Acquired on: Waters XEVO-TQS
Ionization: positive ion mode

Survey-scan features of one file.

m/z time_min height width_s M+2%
157.785 2.90 1.2e7 35 -
158.041 2.90 1.1e7 35 -
164.889 2.90 1.0e7 35 -
165.081 2.90 9.7e6 44 -
140.311 2.90 9.1e6 32 -
124.054 2.90 8.9e6 41 -
165.209 2.90 7.5e6 38 -
201.116 2.90 7.3e6 35 -
200.604 2.90 7.1e6 32 -
183.771 2.90 6.8e6 25 -
124.182 2.90 6.8e6 47 -
200.668 2.90 6.4e6 32 -
139.799 2.95 5.1e7 32 -
139.927 2.95 5.1e7 35 -
140.055 2.95 5.0e7 32 -
139.863 2.95 4.9e7 32 -
140.119 2.95 4.7e7 32 -
139.735 2.95 4.4e7 35 -
139.607 2.95 4.0e7 32 -
140.183 2.95 3.4e7 32 -
199.964 2.95 3.0e7 22 -
139.479 2.95 2.9e7 35 -
199.772 2.95 2.6e7 25 -
199.836 2.95 2.4e7 22 -
199.708 2.95 2.4e7 25 -
200.028 2.95 2.3e7 25 -
200.092 2.95 2.3e7 22 -
199.900 2.95 2.3e7 25 -
200.156 2.95 2.3e7 22 -
199.644 2.95 2.1e7 25 -
199.580 2.95 2.0e7 22 -
262.945 2.95 1.7e7 16 -
199.516 2.95 1.7e7 22 -
199.004 2.95 1.7e7 35 -
262.881 2.95 1.6e7 13 -
262.817 2.95 1.6e7 13 -
198.812 2.95 1.6e7 38 -
262.753 2.95 1.6e7 19 -
263.009 2.95 1.5e7 19 -
198.748 2.95 1.5e7 35 -
200.220 2.95 1.5e7 22 -
263.073 2.95 1.4e7 19 -
198.620 2.95 1.3e7 35 -
262.561 2.95 1.3e7 19 -
199.452 2.95 1.2e7 22 -
262.625 2.95 1.2e7 19 -
157.849 2.95 1.2e7 41 -
263.137 2.95 1.2e7 19 -
139.415 2.95 1.1e7 35 -
262.689 2.95 1.1e7 19 -
200.284 2.95 1.1e7 22 -
262.497 2.95 1.0e7 16 -
164.825 2.95 1.0e7 35 -
165.017 2.95 1.0e7 41 -
164.633 2.95 9.8e6 35 -
199.196 2.95 9.8e6 41 -
183.963 2.95 9.3e6 19 -
164.761 2.95 9.1e6 47 -
200.796 2.95 9.1e6 38 -
262.433 2.95 9.0e6 22 -
123.734 2.95 8.7e6 28 -
123.990 2.95 8.6e6 44 -
123.926 2.95 8.6e6 35 -
164.569 2.95 8.5e6 25 -
263.201 2.95 8.3e6 16 -
157.529 2.95 8.1e6 35 -
344.808 2.95 7.6e6 13 -
338.599 2.95 7.2e6 16 -
200.924 2.95 7.2e6 32 -
123.862 2.95 7.1e6 47 -
184.091 2.95 7.0e6 22 -
183.899 2.95 7.0e6 25 -
344.616 2.95 6.9e6 16 -
297.892 2.95 6.9e6 25 -
183.707 2.95 6.8e6 22 -
200.988 2.95 6.8e6 32 -
123.798 2.95 6.6e6 44 -
124.118 2.95 6.4e6 57 -
123.670 2.95 6.4e6 38 -
200.732 2.95 6.3e6 35 -
339.111 2.95 6.3e6 16 -
338.663 2.95 6.2e6 19 -
183.579 2.95 6.1e6 16 -
344.744 2.95 6.1e6 16 -
184.155 2.95 6.1e6 28 -
338.791 2.95 6.1e6 16 -
202.140 2.95 6.0e6 35 -
184.219 2.95 6.0e6 25 -
338.727 2.95 6.0e6 19 -
159.961 2.95 5.9e6 19 -
338.855 2.95 5.8e6 16 -
164.953 3.01 9.0e6 51 -
128.918 3.06 2.2e7 16 -
128.982 3.06 2.0e7 16 -
128.790 3.06 2.0e7 16 -
128.854 3.06 2.0e7 16 -
129.046 3.06 1.8e7 16 -
128.662 3.06 1.8e7 16 -
128.534 3.06 1.7e7 16 -
128.726 3.06 1.6e7 16 -
129.110 3.06 1.5e7 19 -
128.598 3.06 1.5e7 16 -
139.415 5.87 3.0e7 28 -
157.849 5.87 2.3e7 28 -
157.593 5.87 1.7e7 28 -
256.353 5.87 1.3e7 22 -
256.032 5.87 1.2e7 28 -
181.339 5.87 9.6e6 28 -
255.392 5.87 9.4e6 25 -
199.068 5.87 8.4e6 28 -
140.631 5.87 7.9e6 25 -
198.876 5.87 7.5e6 28 -
138.519 5.87 6.5e6 28 -
140.567 5.87 6.5e6 28 -
139.991 5.92 1.3e8 28 -
139.863 5.92 1.3e8 28 -
139.799 5.92 1.3e8 28 -
140.119 5.92 1.3e8 28 -
140.055 5.92 1.3e8 28 -
139.927 5.92 1.3e8 32 -
139.735 5.92 1.3e8 28 -
139.607 5.92 1.3e8 28 -
139.671 5.92 1.3e8 28 -
139.543 5.92 1.1e8 28 -
140.183 5.92 1.1e8 28 -
139.479 5.92 7.9e7 28 -
140.247 5.92 7.4e7 28 -
181.018 5.92 4.2e7 28 -
180.954 5.92 4.1e7 28 -
180.826 5.92 3.8e7 35 -
181.146 5.92 3.8e7 32 -
180.698 5.92 3.7e7 32 -
140.311 5.92 3.3e7 28 -
180.634 5.92 3.1e7 28 -
180.570 5.92 3.0e7 28 -
297.892 5.92 3.0e7 19 -
297.956 5.92 3.0e7 19 -
297.828 5.92 2.8e7 19 -
298.020 5.92 2.8e7 22 -
297.764 5.92 2.6e7 25 -
297.700 5.92 2.5e7 22 -
158.041 5.92 2.4e7 25 -
298.084 5.92 2.4e7 25 -
157.977 5.92 2.4e7 28 -
297.636 5.92 2.3e7 25 -
157.785 5.92 2.2e7 25 -
256.737 5.92 2.2e7 19 -
180.506 5.92 2.1e7 32 -
256.865 5.92 2.1e7 32 -
297.572 5.92 2.1e7 22 -
157.657 5.92 2.1e7 28 -
256.801 5.92 2.0e7 19 -
157.913 5.92 2.0e7 28 -
157.721 5.92 2.0e7 28 -
256.993 5.92 2.0e7 22 -
158.105 5.92 2.0e7 32 -
298.148 5.92 1.9e7 22 -
97.940 5.92 1.9e7 19 -
256.929 5.92 1.9e7 25 -
297.508 5.92 1.9e7 25 -
181.275 5.92 1.9e7 28 -
256.673 5.92 1.9e7 22 -
97.876 5.92 1.8e7 32 -
256.481 5.92 1.8e7 25 -
158.169 5.92 1.8e7 28 -
256.609 5.92 1.8e7 22 -
256.545 5.92 1.7e7 25 -
297.444 5.92 1.7e7 25 -
255.904 5.92 1.7e7 25 -
98.004 5.92 1.6e7 25 -
98.068 5.92 1.6e7 32 -
98.132 5.92 1.6e7 28 -
97.748 5.92 1.6e7 28 -
255.968 5.92 1.6e7 25 -
255.776 5.92 1.6e7 22 -
97.684 5.92 1.5e7 25 -
158.233 5.92 1.5e7 22 -
97.812 5.92 1.5e7 32 -
255.840 5.92 1.5e7 28 -
257.057 5.92 1.5e7 28 -
255.648 5.92 1.4e7 28 -
297.380 5.92 1.3e7 22 -
255.584 5.92 1.3e7 28 -
255.712 5.92 1.3e7 28 -
257.121 5.92 1.3e7 22 -
256.417 5.92 1.3e7 25 -
98.196 5.92 1.3e7 25 -
138.903 5.92 1.2e7 28 -
298.212 5.92 1.2e7 25 -
97.620 5.92 1.2e7 25 -
139.031 5.92 1.1e7 25 -
257.185 5.92 1.1e7 28 -
157.465 5.92 1.0e7 28 -
139.095 5.92 1.0e7 38 -
213.853 5.92 1.0e7 28 -
138.647 5.92 9.9e6 28 -
199.900 5.92 9.8e6 35 -
255.520 5.92 9.7e6 32 -
414.893 5.92 9.7e6 19 -
140.823 5.92 9.6e6 19 -
256.161 5.92 9.5e6 32 -
199.964 5.92 9.5e6 32 -
198.940 5.92 9.4e6 25 -
256.096 5.92 9.2e6 32 -
414.829 5.92 9.0e6 19 -
213.981 5.92 9.0e6 35 -
140.887 5.92 8.8e6 28 -
213.789 5.92 8.8e6 25 -
138.583 5.92 8.8e6 28 -
414.573 5.92 8.7e6 25 -
414.701 5.92 8.7e6 25 -
199.836 5.92 8.5e6 35 -
414.637 5.92 8.5e6 25 -
414.445 5.92 8.4e6 19 -
414.765 5.92 8.4e6 28 -
199.004 5.92 8.3e6 32 -
141.079 5.92 8.2e6 22 -
98.260 5.92 8.2e6 19 -
141.015 5.92 8.0e6 32 -
213.661 5.92 8.0e6 32 -
214.813 5.92 8.0e6 22 -
199.644 5.92 7.8e6 32 -
199.580 5.92 7.7e6 32 -
213.725 5.92 7.6e6 32 -
213.917 5.92 7.5e6 28 -
198.812 5.92 7.5e6 32 -
414.509 5.92 7.4e6 19 -
214.877 5.92 7.4e6 28 -
199.196 5.92 7.2e6 28 -
140.759 5.92 7.2e6 32 -
97.492 5.92 7.1e6 25 -
140.695 5.92 7.1e6 25 -
139.223 5.92 7.1e6 25 -
372.714 5.92 7.1e6 19 -
158.297 5.92 7.0e6 32 -
372.586 5.92 7.0e6 22 -
214.941 5.92 6.8e6 22 -
141.143 5.92 6.8e6 25 -
414.317 5.92 6.7e6 25 -
140.951 5.92 6.6e6 32 -
414.381 5.92 6.6e6 25 -
372.650 5.92 6.5e6 22 -
373.034 5.92 6.5e6 22 -
214.685 5.92 6.5e6 25 -
372.778 5.92 6.4e6 19 -
214.109 5.92 6.4e6 32 -
298.276 5.92 6.4e6 22 -
198.684 5.92 6.4e6 25 -
372.906 5.92 6.4e6 25 -
213.533 5.92 6.1e6 25 -
214.557 5.92 6.0e6 22 -
372.522 5.92 6.0e6 22 -
256.289 5.92 5.8e6 19 -
181.082 5.98 4.1e7 32 -
180.890 5.98 3.8e7 32 -
180.762 5.98 3.7e7 28 -
181.211 5.98 2.7e7 32 -
138.775 5.98 1.2e7 28 -
138.711 5.98 1.2e7 28 -
97.556 5.98 1.2e7 32 -
138.839 5.98 1.2e7 32 -
180.442 5.98 1.1e7 28 -
138.967 5.98 1.0e7 32 -
139.159 5.98 9.2e6 32 -
200.092 5.98 9.2e6 32 -
200.028 5.98 9.2e6 38 -
199.772 5.98 9.1e6 41 -
414.957 5.98 8.6e6 22 -
199.132 5.98 8.5e6 28 -
255.456 5.98 8.4e6 28 -
200.220 5.98 7.3e6 28 -
372.842 5.98 6.9e6 22 -
198.620 5.98 6.1e6 25 -
157.529 6.03 1.5e7 28 -
200.156 6.03 8.1e6 32 -
213.597 6.03 7.2e6 35 -
214.045 6.03 7.0e6 35 -
171.930 6.03 6.3e6 28 -
139.351 6.03 6.3e6 28 -
199.708 6.08 8.5e6 35 -
198.748 6.08 6.7e6 35 -
332.263 15.20 1.3e8 36 -
331.751 15.20 1.3e8 26 -
331.815 15.20 1.3e8 30 -
332.519 15.20 1.3e8 23 -
332.455 15.20 1.3e8 30 -
332.391 15.20 1.3e8 33 -
332.327 15.20 1.3e8 36 -
331.879 15.20 1.3e8 33 -
332.199 15.20 1.3e8 36 -
332.135 15.20 1.3e8 36 -
332.071 15.20 1.3e8 39 -
332.007 15.20 1.3e8 36 -
331.943 15.20 1.3e8 33 -
331.687 15.20 1.3e8 20 -
333.223 15.20 1.3e8 17 -
333.159 15.20 1.3e8 17 -
333.095 15.20 1.3e8 17 -
333.031 15.20 1.3e8 17 -
332.583 15.20 1.3e8 20 -
332.967 15.20 1.3e8 17 -
333.351 15.20 1.3e8 17 -
333.287 15.20 1.3e8 17 -
332.903 15.20 1.2e8 14 -
333.415 15.20 1.2e8 20 -
332.839 15.20 1.1e8 17 -
332.775 15.20 9.8e7 17 -
332.711 15.20 9.4e7 17 -
332.647 15.20 9.0e7 14 -
304.100 15.20 8.9e7 13 -
333.479 15.20 8.8e7 14 -
304.164 15.20 8.8e7 13 -
304.228 15.20 8.3e7 13 -
304.036 15.20 7.8e7 13 -
304.356 15.20 7.6e7 13 -
304.292 15.20 7.6e7 13 -
303.972 15.20 7.5e7 13 -
331.623 15.20 7.3e7 14 -
303.844 15.20 6.8e7 13 -
304.420 15.20 6.1e7 16 -
303.780 15.20 5.9e7 13 -
333.543 15.20 5.6e7 17 -
303.716 15.20 4.3e7 13 -
333.607 15.20 2.7e7 14 -
304.548 15.20 2.7e7 13 -
334.119 15.20 2.0e7 14 -
333.671 15.20 1.8e7 17 -
334.055 15.20 1.7e7 14 -
334.311 15.20 1.6e7 14 -
334.183 15.20 1.6e7 23 -
333.927 15.20 1.6e7 17 -
334.247 15.20 1.5e7 14 -
333.991 15.20 1.5e7 14 -
333.799 15.20 1.5e7 14 -
334.375 15.20 1.5e7 14 -
304.676 15.20 1.4e7 9 -
334.439 15.20 1.4e7 14 -
333.863 15.20 1.3e7 20 -
333.735 15.20 1.3e7 17 -
304.740 15.20 1.2e7 17 -
117.717 15.20 9.1e6 39 -
334.503 15.20 8.7e6 14 -
118.229 15.20 8.3e6 55 -
334.567 15.20 7.1e6 14 -
362.153 15.20 6.0e6 23 -
360.169 15.26 1.1e8 14 -
360.105 15.26 1.1e8 17 -
360.233 15.26 1.0e8 17 -
360.297 15.26 1.0e8 17 -
360.041 15.26 1.0e8 17 -
359.913 15.26 9.4e7 14 -
360.361 15.26 9.2e7 17 -
359.977 15.26 9.2e7 17 -
359.849 15.26 8.5e7 14 -
360.425 15.26 7.8e7 17 -
359.785 15.26 7.4e7 14 -
360.489 15.26 6.9e7 17 -
359.721 15.26 5.2e7 14 -
360.553 15.26 4.6e7 17 -
361.129 15.26 3.1e7 17 -
361.257 15.26 3.1e7 14 -
360.937 15.26 3.1e7 14 -
361.001 15.26 2.9e7 14 -
361.065 15.26 2.9e7 17 -
361.193 15.26 2.8e7 17 -
361.321 15.26 2.8e7 17 -
360.873 15.26 2.7e7 17 -
360.617 15.26 2.7e7 20 -
361.385 15.26 2.7e7 14 -
360.745 15.26 2.4e7 14 -
359.657 15.26 2.4e7 17 -
360.809 15.26 2.4e7 17 -
361.449 15.26 2.4e7 14 -
360.681 15.26 2.1e7 20 -
361.513 15.26 2.0e7 17 -
361.577 15.26 1.2e7 17 -
117.909 15.26 9.6e6 49 -
118.037 15.26 9.5e6 58 -
361.641 15.26 7.5e6 14 -
117.653 15.26 7.0e6 64 -
179.098 15.26 6.3e6 58 -
361.833 15.26 6.2e6 14 -
362.281 15.26 6.1e6 14 -
178.842 15.26 5.8e6 58 -
117.973 15.31 9.6e6 58 -
179.034 15.31 8.3e6 42 -
117.781 15.31 8.3e6 52 -
178.970 15.31 6.9e6 55 -
178.778 15.31 6.5e6 58 -
720.966 15.38 1.5e7 14 -
721.222 15.38 1.4e7 14 -
721.350 15.38 1.4e7 14 -
720.774 15.38 1.3e7 11 -
721.094 15.38 1.3e7 14 -
721.030 15.38 1.3e7 14 -
721.158 15.38 1.3e7 14 -
721.286 15.38 1.2e7 17 -
720.902 15.38 1.2e7 14 -
721.414 15.38 1.1e7 11 -
118.165 15.38 1.1e7 49 -
